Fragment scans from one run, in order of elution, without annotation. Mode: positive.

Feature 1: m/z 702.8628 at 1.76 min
mz = 226.9511; rel_int = 1.000 / mz = 362.9258; rel_int = 0.190 / mz = 158.9638; rel_int = 0.157 / mz = 90.9770; rel_int = 0.085 / mz = 294.9381; rel_int = 0.055 / mz = 430.9135; rel_int = 0.042

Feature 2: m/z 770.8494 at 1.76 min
mz = 226.9510; rel_int = 1.000 / mz = 362.9255; rel_int = 0.234 / mz = 158.9640; rel_int = 0.139 / mz = 430.9133; rel_int = 0.116 / mz = 90.9771; rel_int = 0.064 / mz = 294.9390; rel_int = 0.053 / mz = 631.8074; rel_int = 0.011

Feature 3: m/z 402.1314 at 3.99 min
mz = 402.1313; rel_int = 1.000 / mz = 150.0913; rel_int = 0.108 / mz = 82.9676; rel_int = 0.026 / mz = 309.6656; rel_int = 0.024 / mz = 123.8602; rel_int = 0.023

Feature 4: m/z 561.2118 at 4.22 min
mz = 269.0951; rel_int = 1.000 / mz = 149.0742; rel_int = 0.555 / mz = 381.1474; rel_int = 0.381 / mz = 192.0650; rel_int = 0.166 / mz = 121.0285; rel_int = 0.105 / mz = 261.1271; rel_int = 0.101 / mz = 337.2598; rel_int = 0.054 / mz = 269.1240; rel_int = 0.054 / mz = 471.2065; rel_int = 0.048 / mz = 356.9526; rel_int = 0.036

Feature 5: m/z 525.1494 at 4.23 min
mz = 479.1429; rel_int = 1.000 / mz = 365.1109; rel_int = 0.188 / mz = 347.1010; rel_int = 0.132 / mz = 351.0608; rel_int = 0.090 / mz = 219.0179; rel_int = 0.079 / mz = 237.0277; rel_int = 0.077 / mz = 305.0895; rel_int = 0.062 / mz = 333.0484; rel_int = 0.040 / mz = 287.0789; rel_int = 0.037 / mz = 177.0066; rel_int = 0.022 / mz = 445.8643; rel_int = 0.020 / mz = 333.0851; rel_int = 0.020 / mz = 158.9966; rel_int = 0.019 / mz = 187.8834; rel_int = 0.017

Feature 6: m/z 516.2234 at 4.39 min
mz = 516.2223; rel_int = 1.000 / mz = 459.1884; rel_int = 0.356 / mz = 168.1017; rel_int = 0.147 / mz = 458.1789; rel_int = 0.125 / mz = 150.0910; rel_int = 0.086 / mz = 122.0601; rel_int = 0.069 / mz = 212.0901; rel_int = 0.033 / mz = 295.9532; rel_int = 0.026 / mz = 94.8961; rel_int = 0.019 / mz = 70.0656; rel_int = 0.018 / mz = 76.0320; rel_int = 0.017

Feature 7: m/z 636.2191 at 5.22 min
mz = 539.2344; rel_int = 1.000 / mz = 521.2233; rel_int = 0.372 / mz = 365.0954; rel_int = 0.163 / mz = 262.8387; rel_int = 0.073 / mz = 472.7797; rel_int = 0.063 / mz = 86.9247; rel_int = 0.059 / mz = 139.0996; rel_int = 0.055 / mz = 68.0821; rel_int = 0.052

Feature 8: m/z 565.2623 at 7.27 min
mz = 565.2622; rel_int = 1.000 / mz = 493.2047; rel_int = 0.228 / mz = 369.1531; rel_int = 0.107 / mz = 551.4537; rel_int = 0.076 / mz = 208.8988; rel_int = 0.065 / mz = 146.0894; rel_int = 0.050

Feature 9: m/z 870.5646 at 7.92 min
mz = 870.5634; rel_int = 1.000 / mz = 592.2665; rel_int = 0.273 / mz = 519.2386; rel_int = 0.140 / mz = 531.2382; rel_int = 0.137 / mz = 591.2593; rel_int = 0.117 / mz = 520.2459; rel_int = 0.072 / mz = 548.2792; rel_int = 0.067 / mz = 533.2539; rel_int = 0.066 / mz = 593.2764; rel_int = 0.046 / mz = 492.2514; rel_int = 0.041 / mz = 459.2167; rel_int = 0.037 / mz = 838.5387; rel_int = 0.032 / mz = 460.2252; rel_int = 0.026 / mz = 560.2388; rel_int = 0.018

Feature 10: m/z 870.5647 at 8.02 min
mz = 870.5635; rel_int = 1.000 / mz = 592.2670; rel_int = 0.265 / mz = 519.2380; rel_int = 0.146 / mz = 591.2603; rel_int = 0.125 / mz = 531.2386; rel_int = 0.124 / mz = 520.2466; rel_int = 0.079 / mz = 548.2781; rel_int = 0.069 / mz = 533.2548; rel_int = 0.064 / mz = 593.2753; rel_int = 0.043 / mz = 459.2185; rel_int = 0.038 / mz = 492.2506; rel_int = 0.031 / mz = 838.5372; rel_int = 0.029 / mz = 460.2252; rel_int = 0.019 / mz = 516.2523; rel_int = 0.016

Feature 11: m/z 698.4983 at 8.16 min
mz = 119.0856; rel_int = 1.000 / mz = 263.2559; rel_int = 0.167 / mz = 262.2523; rel_int = 0.167 / mz = 264.2593; rel_int = 0.060 / mz = 518.4843; rel_int = 0.049 / mz = 129.0544; rel_int = 0.042 / mz = 135.0802; rel_int = 0.028 / mz = 517.4803; rel_int = 0.027 / mz = 520.4959; rel_int = 0.024 / mz = 111.0443; rel_int = 0.017 / mz = 95.0858; rel_int = 0.017 / mz = 413.3270; rel_int = 0.016 / mz = 267.2664; rel_int = 0.016 / mz = 81.0705; rel_int = 0.013

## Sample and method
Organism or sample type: Senecio
Mass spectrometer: Orbitrap Fusion
Material: flower
Setting: botanical garden, adult live plants
Study: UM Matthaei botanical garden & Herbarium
